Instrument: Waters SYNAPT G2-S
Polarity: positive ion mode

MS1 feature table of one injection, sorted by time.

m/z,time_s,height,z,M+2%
788.565,772,6.8e2,-,-
839.287,772,6.3e2,-,-
829.522,772,6.2e2,-,-
777.535,772,6.0e2,-,-
755.490,772,5.6e2,-,-
829.595,772,5.5e2,-,-
863.636,772,5.3e2,-,-
881.607,774,6.2e2,-,-
923.698,774,5.5e2,-,-
773.521,776,7.6e2,-,-
739.588,776,7.3e2,-,-
641.515,776,6.9e2,-,-
468.385,778,7.6e2,-,-
357.239,778,6.5e2,-,-
838.636,778,6.1e2,-,-
814.535,778,6.1e2,-,-
930.669,778,5.4e2,-,-
741.523,782,6.4e2,-,-
916.687,784,7.3e2,-,-
887.651,784,7.3e2,-,-
790.531,784,6.5e2,-,-
661.442,786,7.6e2,-,-
911.607,786,7.5e2,-,-
753.534,786,7.0e2,-,-
774.595,786,7.0e2,-,-
784.570,786,6.4e2,-,-
843.541,786,5.6e2,-,-
631.565,788,7.0e2,-,-
731.575,788,7.0e2,-,-
661.512,788,7.0e2,-,-
101.965,788,6.9e2,-,-
965.708,788,6.5e2,-,-
837.582,788,6.4e2,-,-
606.553,788,6.3e2,-,-
114.103,788,6.1e2,-,-
859.623,790,7.6e2,-,-
853.619,790,7.6e2,-,-
671.613,790,7.1e2,-,-
483.367,790,6.7e2,-,-
702.502,790,6.2e2,-,-
140.118,792,8.0e2,-,-
879.670,792,7.5e2,-,-
741.566,792,5.7e2,-,-
777.527,795,7.6e2,-,-
769.560,795,7.3e2,-,-
744.580,795,5.5e2,-,-
703.550,799,7.5e2,-,-
277.216,799,7.3e2,-,-
913.629,799,6.9e2,-,-
745.501,802,7.8e2,-,-
812.617,802,7.8e2,-,-
675.531,802,6.5e2,-,-
917.696,802,6.0e2,-,-
836.656,804,7.0e2,-,-
1013.675,804,6.7e2,-,-
650.644,804,6.3e2,-,-
887.593,807,7.2e2,-,-
947.695,807,7.1e2,-,-
838.685,807,6.6e2,-,-
977.710,807,6.3e2,-,-
810.647,807,6.0e2,-,-
996.662,807,5.4e2,-,-
167.129,809,7.7e2,-,-
966.715,809,7.2e2,-,-
841.542,809,7.0e2,-,-
494.393,809,6.6e2,-,-
940.657,809,5.8e2,-,-
878.665,811,7.0e2,-,-
864.656,815,7.0e2,-,-
441.297,815,6.5e2,-,-
834.601,817,7.3e2,-,-
857.543,817,7.0e2,-,-
737.573,821,7.6e2,-,-
149.023,821,6.4e2,-,-
967.718,823,7.9e2,-,-
694.538,823,7.2e2,-,-
341.232,823,6.3e2,-,-
563.467,825,8.0e2,-,-
176.093,825,7.9e2,-,-
734.542,825,7.1e2,-,-
980.686,825,7.1e2,-,-
927.724,825,5.6e2,-,-
547.471,827,7.8e2,-,-
883.698,827,7.5e2,-,-
705.531,827,7.4e2,-,-
606.554,827,7.1e2,-,-
821.563,827,6.9e2,-,-
848.621,829,7.5e2,-,-
952.734,829,7.4e2,-,-
952.655,831,7.8e2,-,-
763.581,831,7.5e2,-,-
941.608,831,6.5e2,-,-
505.389,834,7.9e2,-,-
807.619,834,6.8e2,-,-
589.374,836,7.9e2,-,-
624.630,839,6.5e2,-,-
549.484,839,6.2e2,-,-
762.549,843,7.7e2,-,-
745.522,843,7.2e2,-,-
838.635,843,7.1e2,-,-
870.556,845,8.0e2,-,-
483.368,845,6.8e2,-,-
864.650,848,7.5e2,-,-
741.526,848,6.6e2,-,-
637.469,852,7.7e2,-,-
